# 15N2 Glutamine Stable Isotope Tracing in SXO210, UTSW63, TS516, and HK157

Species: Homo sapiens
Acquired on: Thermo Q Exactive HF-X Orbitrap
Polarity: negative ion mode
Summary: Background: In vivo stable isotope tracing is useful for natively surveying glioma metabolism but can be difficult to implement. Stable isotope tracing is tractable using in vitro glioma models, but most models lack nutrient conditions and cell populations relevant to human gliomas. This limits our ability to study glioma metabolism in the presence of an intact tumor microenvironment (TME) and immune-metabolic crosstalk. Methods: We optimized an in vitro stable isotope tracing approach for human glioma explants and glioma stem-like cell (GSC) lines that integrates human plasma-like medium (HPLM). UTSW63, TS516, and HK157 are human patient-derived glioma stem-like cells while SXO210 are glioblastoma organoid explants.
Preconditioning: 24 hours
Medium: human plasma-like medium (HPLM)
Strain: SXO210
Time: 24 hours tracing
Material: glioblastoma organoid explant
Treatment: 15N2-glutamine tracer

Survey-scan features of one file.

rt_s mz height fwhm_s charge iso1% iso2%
726 124.004 7.1e4 33 - - -
726 112.040 6.2e4 55 - - -
726 185.082 6.1e4 16 - - -
726 156.030 4.8e4 15 - - -
727 298.931 6.7e4 99 - - -
727 313.053 6.2e4 9 - - -
727 348.866 4.6e4 12 - - -
727 154.014 4.1e4 8 - - -
729 194.900 1.8e5 13 - - -
729 272.967 4.1e4 8 - - -
730 121.005 3.5e5 15 - - -
730 225.254 2.1e5 16 - - -
730 165.011 2.0e5 6 - - -
730 96.977 9.2e4 8 - - -
730 328.984 7.0e4 24 - - -
730 300.491 7.0e4 33 - - -
730 154.966 6.8e4 16 - - -
730 164.148 6.1e4 24 - - -
730 88.988 5.6e4 9 - - -
730 440.884 4.7e4 6 - - -
730 94.964 3.8e4 7 - - -
731 121.026 2.1e5 8 - - -
731 76.970 2.0e5 31 - - -
731 176.895 1.8e5 9 - - -
731 159.066 9.1e4 30 - - -
731 158.993 6.2e4 7 - - -
731 272.800 6.1e4 20 - - -
731 87.047 5.4e4 42 - - -
731 191.056 5.2e4 10 - - -
731 165.578 4.2e4 10 - - -
732 280.957 7.8e4 35 - - -
732 233.155 5.1e4 5 - - -
733 194.855 2.3e5 15 - - -
733 165.007 2.0e5 21 - - -
733 119.011 1.4e5 14 - - -
733 165.983 1.1e5 17 - - -
733 428.838 8.8e4 40 - - -
733 193.911 7.9e4 35 - - -
733 140.986 7.5e4 9 - - -
733 207.051 5.6e4 24 - - -
733 97.029 4.5e4 8 - - -
733 115.921 4.2e4 8 - - -
734 368.871 7.2e4 22 - - -
734 232.937 5.2e4 20 - - -
734 195.855 3.7e4 17 - - -
735 99.926 2.7e5 30 - - -
735 118.933 1.5e5 23 - - -
735 177.040 6.4e4 25 - - -
735 173.082 6.0e4 22 - - -
735 77.811 4.1e4 9 - - -
737 136.891 5.7e5 20 - - -
737 270.889 3.2e5 47 - - -
737 94.993 2.6e5 5 - - -
737 165.037 2.0e5 9 - - -
737 116.934 1.2e5 20 - - -
737 177.903 9.8e4 17 - - -
737 132.900 8.8e4 38 - - -
737 137.892 8.2e4 28 - - -
737 138.987 5.6e4 74 - - -
737 192.915 5.2e4 14 - - -
737 293.176 5.2e4 13 - - -
737 84.009 4.4e4 18 - - -
737 80.917 4.3e4 14 - - -
738 216.854 5.4e5 17 - - -
738 294.831 4.7e5 13 1 31 -
738 274.880 4.4e5 43 1 22 -
738 265.944 3.0e5 31 1 21 -
738 217.854 1.3e5 14 - - -
738 105.019 1.2e5 96 - - -
738 372.808 7.8e4 10 - - -
738 155.038 6.8e4 29 - - -
738 292.837 4.6e4 8 - - -
738 255.238 4.5e4 12 - - -
739 194.913 9.7e4 15 - - -
739 143.915 9.0e4 48 - - -
739 127.001 8.0e4 39 - - -
739 134.897 6.8e4 17 - - -
739 139.975 6.7e4 51 - - -
739 220.913 6.4e4 10 - - -
739 300.490 6.4e4 38 - - -
739 119.038 5.8e4 7 - - -
739 138.910 5.5e4 20 - - -
739 214.859 5.5e4 15 - - -
739 109.942 5.3e4 17 - - -
739 96.971 5.0e4 6 - - -
739 251.947 4.9e4 10 - - -
740 196.910 3.4e5 40 - - -
740 176.895 2.5e5 14 - - -
740 135.895 1.8e5 30 - - -
740 262.950 1.3e5 24 - - -
740 286.916 7.9e4 67 - - -
740 183.989 6.1e4 6 - - -
740 137.035 5.9e4 14 - - -
740 348.866 5.2e4 8 - - -
740 141.048 5.2e4 43 - - -
740 125.024 4.9e4 9 - - -
740 292.946 4.6e4 10 - - -
740 78.919 3.7e4 16 - - -
741 146.025 2.1e5 144 - - -
741 197.903 1.2e5 29 - - -
741 316.890 9.1e4 32 - - -
741 160.893 6.3e4 10 - - -
741 236.887 6.1e4 21 - - -
741 153.030 5.7e4 30 - - -
741 185.155 5.3e4 22 - - -
742 164.981 6.3e5 6 - - -
742 116.906 1.7e5 10 - - -
742 145.098 1.2e5 23 - - -
742 282.958 5.8e4 22 - - -
744 94.993 3.4e5 9 - - -
744 77.040 2.3e5 31 - - -
744 121.005 2.3e5 10 - - -
744 281.248 6.7e4 38 - - -
745 121.054 3.5e5 18 - - -
745 74.025 2.7e5 70 - - -
745 121.033 2.4e5 5 - - -
745 290.894 1.3e5 38 - - -
745 119.059 1.2e5 6 - - -
745 272.967 5.3e4 21 - - -
745 297.244 4.4e4 10 - - -
746 72.009 8.3e4 14 - - -
746 164.463 5.5e4 18 - - -
746 440.883 5.2e4 7 - - -
746 97.041 4.6e4 7 - - -
747 194.902 1.6e5 9 - - -
747 194.911 1.4e5 15 - - -
747 238.870 5.7e4 36 - - -
747 272.800 5.3e4 15 - - -
747 168.050 3.8e4 9 - - -
748 119.010 1.5e5 9 - - -
748 165.983 1.1e5 20 - - -
748 116.953 1.1e5 8 - - -
748 154.014 5.4e4 37 - - -
748 101.042 3.8e4 6 - - -
749 209.009 2.3e5 10 - - -
749 76.970 2.0e5 18 - - -
749 225.062 7.0e4 42 - - -
749 113.061 5.9e4 28 - - -
749 291.083 5.5e4 12 - - -
749 282.207 4.5e4 8 - - -
750 116.930 2.1e5 7 - - -
750 278.929 6.5e4 55 - - -
750 368.919 4.4e4 24 - - -
750 213.149 4.0e4 10 - - -
752 165.060 2.7e5 7 - - -
752 154.966 6.9e4 22 - - -
752 118.969 5.4e4 12 - - -
752 286.974 5.4e4 14 - - -
752 384.951 4.4e4 21 - - -
752 127.040 4.3e4 32 - - -
753 166.062 1.1e5 13 - - -
753 167.058 5.5e4 14 - - -
754 176.895 1.1e5 9 - - -
754 109.942 6.0e4 15 - - -
754 233.155 5.6e4 21 - - -
755 165.008 1.5e5 18 - - -
755 194.855 1.2e5 37 - - -
755 116.905 1.1e5 9 - - -
755 130.087 6.3e4 65 - - -
755 234.921 5.5e4 65 - - -
755 258.975 5.1e4 17 - - -
755 312.172 4.5e4 17 - - -
755 215.067 4.1e4 8 - - -
755 125.024 3.6e4 7 - - -
756 76.970 2.0e5 7 - - -
756 166.018 8.5e4 17 - - -
756 328.984 7.1e4 42 - - -
756 140.035 6.4e4 94 - - -
756 77.821 3.9e4 51 - - -
757 204.913 7.3e4 67 - - -
757 233.979 6.2e4 58 - - -
757 352.105 5.7e4 14 - - -
757 139.938 4.8e4 6 - - -
757 146.046 4.6e4 5 - - -
759 196.983 8.3e4 38 - - -
759 112.937 8.3e4 9 - - -
759 191.056 6.7e4 18 - - -
759 94.030 6.3e4 53 - - -
759 136.040 5.6e4 12 - - -
759 456.857 5.5e4 21 - - -
760 165.032 2.4e5 21 - - -
760 238.108 6.8e4 25 - - -
760 158.127 5.2e4 14 - - -
760 71.014 4.4e4 9 - - -
761 121.005 2.8e5 15 - - -
761 194.909 2.4e5 28 - - -
761 121.032 2.3e5 15 - - -
761 76.970 1.8e5 5 - - -
761 165.036 1.7e5 16 - - -
761 140.986 7.0e4 28 - - -
761 318.921 6.8e4 96 - - -
761 275.880 5.0e4 9 - - -
761 262.976 4.3e4 16 - - -
761 108.021 4.0e4 15 - - -
762 225.252 2.0e5 21 - - -
762 237.091 5.6e4 30 - - -
762 156.030 5.2e4 18 - - -
762 157.062 5.1e4 9 - - -
762 352.925 4.8e4 24 - - -
762 221.082 4.1e4 21 - - -
